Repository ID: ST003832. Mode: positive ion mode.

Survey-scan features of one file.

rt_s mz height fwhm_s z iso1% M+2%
367 203.103 3.5e7 19 1 9 1
368 138.076 1.5e6 37 - - -
368 125.071 8.1e5 37 1 11 -
370 102.055 1.9e7 28 - - -
370 119.082 7.6e5 43 - - -
371 530.153 9.2e5 49 - - -
378 159.077 1.7e6 19 1 7 -
378 141.066 1.3e6 16 1 7 -
378 222.097 9.0e5 37 - - -
380 100.112 7.9e5 71 - - -
384 408.113 5.8e5 57 - - -
394 178.123 6.0e5 32 1 13 -
403 202.119 2.9e6 35 1 9 -
403 203.139 5.6e5 20 1 10 -
404 173.056 4.2e6 20 1 7 1
404 195.038 1.0e6 18 1 7 -
404 231.109 9.6e5 21 1 8 -
404 158.154 5.1e5 30 1 10 -
406 307.113 2.1e6 29 1 13 -
407 292.114 2.8e6 20 1 11 2
413 120.066 1.1e7 30 - - -
415 118.086 4.6e6 26 1 6 -
415 77.091 7.9e5 18 - - -
416 124.100 3.6e6 18 - - -
418 174.040 1.7e6 20 1 8 -
419 230.186 1.3e6 12 1 12 -
421 288.119 1.0e6 30 - - -
422 88.112 1.1e6 9 1 6 -
425 117.074 4.1e6 8 - - -
427 122.084 1.6e7 11 - - -
427 165.051 1.1e6 33 1 5 -
427 205.118 1.0e6 12 1 9 -
428 261.071 1.1e6 50 1 10 -
428 479.081 9.4e5 16 1 17 -
428 170.129 6.4e5 13 1 9 -
430 116.071 9.1e7 12 1 6 -
430 474.126 2.4e6 12 1 17 4
430 456.115 2.1e6 12 1 17 5
430 396.094 1.5e6 66 1 13 4
430 554.152 9.9e5 9 1 25 -
430 438.104 7.1e5 10 1 17 -
430 191.103 6.7e5 9 - - -
430 271.092 6.7e5 10 1 11 -
430 473.129 5.2e5 15 - - -
431 122.084 2.1e7 9 - - -
431 120.066 3.0e6 6 - - -
431 70.065 2.0e6 18 1 6 -
431 157.061 9.2e5 9 - - -
431 75.076 9.2e5 18 - - -
431 121.081 8.0e5 18 - - -
431 572.163 7.1e5 10 1 20 -
431 241.154 5.4e5 22 1 17 -
431 687.225 5.1e5 7 1 38 -
433 462.124 3.7e6 9 1 21 4
433 468.138 7.3e5 9 1 20 -
433 405.113 7.3e5 10 1 17 -
433 194.048 7.1e5 12 1 7 -
433 116.067 6.4e5 7 - - -
433 116.075 5.8e5 18 - - -
434 364.087 2.6e6 10 1 13 3
434 347.060 1.5e6 10 1 16 -
437 118.086 3.0e6 25 - - -
437 247.092 2.4e6 15 1 10 -
437 234.097 6.8e5 18 1 12 -
439 442.099 2.6e6 30 1 14 5
439 424.089 7.7e5 48 1 14 -
440 441.103 6.4e5 30 - - -
442 221.113 8.7e5 39 1 8 7
442 447.055 5.7e5 42 - - -
443 136.076 2.5e6 13 1 9 -
443 188.101 6.2e5 15 - - -
445 192.108 1.8e7 15 - - -
445 182.081 1.2e7 13 1 10 1
445 174.085 3.6e6 13 - - -
445 145.100 3.0e6 15 - - -
445 165.055 2.7e6 13 1 9 -
445 191.105 1.4e6 13 - - -
445 444.150 1.0e6 13 1 20 4
445 130.068 9.8e5 13 - - -
446 378.139 2.1e6 26 1 18 3
446 454.177 1.5e6 13 1 12 -
446 262.092 1.1e6 18 1 12 -
446 275.087 8.0e5 27 - - -
446 321.129 5.0e5 23 1 13 -
449 189.087 2.3e6 15 1 7 -
451 245.065 2.6e6 21 1 11 -
452 263.076 1.1e7 24 1 11 2
454 285.058 6.9e5 23 - - -
454 382.134 6.9e5 23 1 17 -
455 120.066 3.6e6 6 - - -
455 89.035 3.0e6 6 - - -
455 124.087 5.2e5 114 - - -
458 162.113 6.9e6 14 1 7 -
458 206.102 4.6e6 15 1 9 1
460 190.035 2.7e6 24 1 6 -
460 146.118 1.4e6 14 1 7 -
460 246.001 5.1e5 24 1 9 9
461 89.035 4.6e6 9 1 2 -
461 230.027 4.2e6 24 1 7 1
461 225.072 3.9e6 24 1 6 -
461 208.045 1.5e6 26 - - -
461 327.103 9.2e5 18 1 12 -
463 144.029 5.4e5 26 - - -
466 261.083 5.1e5 12 1 9 -
469 288.119 3.2e6 14 1 12 2
469 294.132 5.9e5 14 - - -
469 367.085 5.9e5 11 1 12 -
470 155.045 7.8e6 15 1 7 1
470 195.038 2.7e6 17 1 6 -
470 292.114 1.8e6 18 1 10 2
470 231.109 9.6e5 15 1 10 -
470 218.114 6.9e5 15 1 11 -
472 173.056 2.8e6 20 1 7 -
475 120.066 2.8e6 15 - - -
475 274.103 2.5e6 16 1 11 1
475 207.061 6.8e5 28 1 7 -
478 366.132 7.1e5 12 1 19 -
481 122.085 4.3e6 30 - - -
481 306.129 1.2e6 16 1 12 -
482 166.053 1.5e7 13 1 5 4
482 249.108 1.6e6 13 1 10 -
482 149.027 7.1e5 15 - - -
484 154.044 1.6e6 9 - - -
484 171.064 9.2e5 13 - - -
485 172.067 2.0e7 13 - - -
485 174.063 8.9e5 13 - - -
491 120.066 2.1e6 10 - - -
491 185.056 1.2e6 13 1 8 -
493 203.066 5.1e6 13 1 8 -
493 354.103 2.6e6 21 1 13 2
493 171.113 1.5e6 67 - - -
493 296.097 6.9e5 22 - - -
494 344.091 6.0e5 13 - - -
499 247.058 1.3e7 12 1 7 2
499 204.087 2.6e6 13 1 8 -
499 269.039 1.3e6 16 1 6 -
499 391.080 5.0e5 10 1 13 -
500 298.094 7.9e6 15 1 8 2
500 171.113 2.0e6 19 1 8 -
500 297.097 1.9e6 15 - - -
500 314.053 1.1e6 10 1 8 -
500 173.021 7.3e5 10 - - -
500 281.067 5.3e5 13 1 8 -
503 219.098 4.6e6 15 1 8 -
504 252.144 6.3e5 13 - - -
506 303.049 2.3e6 21 1 9 -
506 302.053 5.5e5 19 - - -
507 495.139 1.5e6 18 1 22 -
507 214.032 1.2e6 16 1 10 -
507 250.092 7.3e5 37 - - -
507 234.077 6.9e5 41 1 12 -
507 268.102 6.8e5 24 1 11 -
507 319.023 6.4e5 19 1 10 -
507 166.071 5.9e5 22 - - -
507 195.038 5.5e5 12 - - -
507 189.196 5.2e5 24 - - -
509 192.050 1.1e7 19 1 7 1
509 257.077 2.8e6 18 1 11 -
509 214.091 1.5e6 28 - - -
509 195.061 6.7e5 27 - - -
509 239.139 5.2e5 28 1 14 -
509 233.077 5.2e5 31 - - -
510 232.043 4.1e6 12 1 6 -
510 221.113 1.0e6 18 1 12 -
510 313.033 7.4e5 10 - - -
510 342.060 6.1e5 9 - - -
512 174.040 1.1e7 12 1 7 1
512 210.061 2.2e6 10 1 7 7
512 208.045 1.7e6 13 1 7 -
512 247.092 1.7e6 13 1 9 -
512 308.078 1.4e6 9 1 9 -
512 291.051 1.4e6 9 1 10 -
512 176.055 1.2e6 10 1 9 -
512 156.029 9.5e5 18 - - -
512 148.061 7.6e5 22 - - -
512 146.045 7.3e5 12 - - -
512 280.102 6.4e5 12 - - -
512 158.045 5.2e5 9 - - -
513 212.095 3.5e7 28 1 8 1
513 713.066 4.4e6 10 1 7 79
513 711.069 3.9e6 10 1 6 -
513 191.066 2.3e6 13 1 7 -
513 717.060 2.1e6 10 1 6 47
513 209.077 1.9e6 13 1 9 -
513 132.077 1.6e6 6 - - -
513 338.050 1.6e6 13 - - -
513 340.047 1.4e6 12 - - -
513 89.035 1.4e6 24 - - -
513 446.053 9.3e5 10 - - -
513 336.053 9.3e5 12 - - -
513 444.056 8.2e5 10 - - -
513 147.029 7.5e5 7 - - -
513 274.092 6.7e5 19 - - -
513 499.056 6.5e5 10 - - -
513 448.050 5.3e5 12 - - -
513 179.041 5.1e5 12 - - -
515 120.066 2.9e7 9 1 5 -
515 102.055 5.2e6 10 1 4 -
515 74.060 2.1e6 9 - - -
515 107.065 2.0e6 7 - - -
